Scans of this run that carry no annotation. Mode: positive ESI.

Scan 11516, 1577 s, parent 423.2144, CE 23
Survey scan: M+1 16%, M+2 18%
mz,intensity
67.0120,5
103.9518,5
149.1335,5
155.9350,5
191.9590,4
228.9560,11
228.9720,22
407.0839,5
423.2137,100

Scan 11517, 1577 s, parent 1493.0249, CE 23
mz,intensity
228.9651,100
228.9789,67
236.0197,46
416.3507,50
624.6785,56
747.2791,54
848.0582,64

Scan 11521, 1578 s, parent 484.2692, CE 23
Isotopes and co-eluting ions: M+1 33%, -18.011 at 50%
mz,intensity
87.0925,26
92.9473,21
148.9891,22
161.9415,25
174.0417,26
228.9647,38
272.9767,27
484.2749,100

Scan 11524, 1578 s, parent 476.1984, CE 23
mz,intensity
83.0039,74
140.0576,71
234.0327,77
281.9529,74
337.2794,84
364.1265,77
392.4708,74
414.9915,100

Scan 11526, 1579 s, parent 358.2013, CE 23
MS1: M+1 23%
mz,intensity
63.9638,53
100.0492,51
126.1445,50
202.0890,100
228.9640,100
288.0063,64
358.2028,65

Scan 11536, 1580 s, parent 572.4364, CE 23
mz,intensity
133.0861,60
201.8453,51
220.7784,37
328.9813,48
368.0488,48
392.3824,41
486.0127,43
555.4108,100
572.4418,51

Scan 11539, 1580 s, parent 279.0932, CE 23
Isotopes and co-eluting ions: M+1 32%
mz,intensity
105.1209,4
224.2357,4
228.9682,9
237.9229,5
245.7887,4
279.0930,100

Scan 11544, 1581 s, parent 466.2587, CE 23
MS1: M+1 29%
mz,intensity
53.2745,78
54.1907,89
65.6763,87
78.2443,84
94.0089,100
106.4693,84
114.6834,90
228.9611,97
242.6725,86

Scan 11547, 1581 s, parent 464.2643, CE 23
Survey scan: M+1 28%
mz,intensity
81.0246,88
91.0535,100
93.0530,89
121.8664,77
135.8821,81
165.8147,88
228.9692,86
268.0029,80
292.1791,88
447.1498,81

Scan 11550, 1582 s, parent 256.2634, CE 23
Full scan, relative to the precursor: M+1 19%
mz,intensity
256.1839,1
256.2634,100

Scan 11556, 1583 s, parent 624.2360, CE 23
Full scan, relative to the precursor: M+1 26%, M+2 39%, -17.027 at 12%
mz,intensity
132.1686,99
344.7260,94
353.1528,85
410.4027,83
429.5124,100

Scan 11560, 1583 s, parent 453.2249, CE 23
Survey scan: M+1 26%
mz,intensity
54.0158,9
71.9167,9
89.0596,9
142.0435,9
171.8755,7
287.7611,9
453.2247,100

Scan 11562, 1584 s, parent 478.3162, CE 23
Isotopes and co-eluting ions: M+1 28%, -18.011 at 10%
mz,intensity
81.0746,43
228.9661,100
310.7495,47
343.0923,45
354.3056,45
474.8607,54

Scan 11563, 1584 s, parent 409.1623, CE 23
mz,intensity
58.0469,14
72.0015,14
120.9802,16
182.9079,16
202.0890,24
228.9593,27
228.9728,30
409.1617,100

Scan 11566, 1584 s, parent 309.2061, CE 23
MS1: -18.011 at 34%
mz,intensity
52.3719,84
56.6882,89
84.6583,85
93.6086,94
129.0652,100
168.3254,88
176.6606,82
222.7670,77
230.0747,87

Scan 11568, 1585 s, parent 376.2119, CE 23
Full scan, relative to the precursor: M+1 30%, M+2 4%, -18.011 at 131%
mz,intensity
82.1026,49
202.0656,95
228.9686,100
307.3423,54
360.3162,59
376.2110,61

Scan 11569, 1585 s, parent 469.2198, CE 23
mz,intensity
63.8851,7
84.0800,8
100.8715,7
102.1060,7
163.0583,8
203.0712,7
209.8772,7
228.9642,14
298.7714,7
469.2193,100

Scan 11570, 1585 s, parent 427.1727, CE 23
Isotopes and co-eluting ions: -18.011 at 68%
mz,intensity
75.0881,7
99.0817,7
120.8799,8
136.8730,7
176.8580,9
185.8909,8
191.7818,8
203.9001,7
228.9654,12
296.9568,7
427.1724,100

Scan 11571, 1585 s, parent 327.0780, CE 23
mz,intensity
110.1347,8
161.0077,9
181.2216,9
187.9480,8
228.9699,11
327.0785,100

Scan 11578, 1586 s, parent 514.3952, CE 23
mz,intensity
60.2217,53
76.0185,47
79.8299,59
96.6011,49
107.3612,58
131.7966,52
169.3446,53
199.2446,50
202.0658,100
217.3145,54

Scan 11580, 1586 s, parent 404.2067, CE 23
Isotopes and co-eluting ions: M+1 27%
mz,intensity
88.9782,61
100.9962,48
192.2218,54
228.9594,100
228.9717,62

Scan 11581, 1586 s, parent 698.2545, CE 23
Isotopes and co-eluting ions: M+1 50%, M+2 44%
mz,intensity
119.9339,63
145.0629,63
228.9598,78
228.9722,100
295.1016,80
345.3253,79
354.2746,66
388.1016,67
392.9000,60

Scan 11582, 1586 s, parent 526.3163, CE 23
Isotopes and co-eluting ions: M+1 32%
mz,intensity
65.0044,57
117.0453,66
228.9642,100
268.0238,59
327.2016,87

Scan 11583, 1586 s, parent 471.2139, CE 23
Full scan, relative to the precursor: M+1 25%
mz,intensity
228.9664,13
334.1739,5
356.6979,6
418.0190,4
471.2138,100

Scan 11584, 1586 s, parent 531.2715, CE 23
mz,intensity
128.9671,6
160.9684,6
202.0778,52
354.6704,6
415.7802,6
531.2709,100

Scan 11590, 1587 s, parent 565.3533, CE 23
mz,intensity
63.9016,16
65.0922,15
202.0008,17
202.0779,100
203.0830,20
227.0623,16
228.9656,18
367.9999,17
386.6789,18
452.7464,16
467.8346,18
469.6921,16

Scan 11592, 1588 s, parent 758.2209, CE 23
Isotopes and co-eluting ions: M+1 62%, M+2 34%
mz,intensity
149.0450,8
167.0557,8
202.0780,34
203.0829,6
221.0854,13
225.0428,7
228.9586,5
228.9708,6
239.0953,17
281.0507,30
295.1033,5
299.0619,100
341.0186,12
346.6924,4
355.0702,40
359.0283,31
401.3037,4
415.0372,47
429.0886,55
447.0105,5
487.4313,4
503.1078,44

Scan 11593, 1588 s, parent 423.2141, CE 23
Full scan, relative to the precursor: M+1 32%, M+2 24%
mz,intensity
154.1410,2
202.0780,12
203.0821,2
228.9636,3
423.2142,100

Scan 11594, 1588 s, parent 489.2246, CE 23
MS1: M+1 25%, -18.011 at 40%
mz,intensity
64.9882,1
66.8920,1
202.0779,9
248.7246,1
489.2253,100

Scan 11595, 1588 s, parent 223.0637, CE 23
mz,intensity
108.9177,7
135.0806,8
171.9012,7
223.0638,100

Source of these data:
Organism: Homo sapiens
MS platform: Thermo Orbitrap Exploris 240
Run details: strain: HFF-hTERT fibroblasts; treatment: mock infection; time: 24 hours post infection; material: cultured fibroblast cells; infection status: Uninfected
Project: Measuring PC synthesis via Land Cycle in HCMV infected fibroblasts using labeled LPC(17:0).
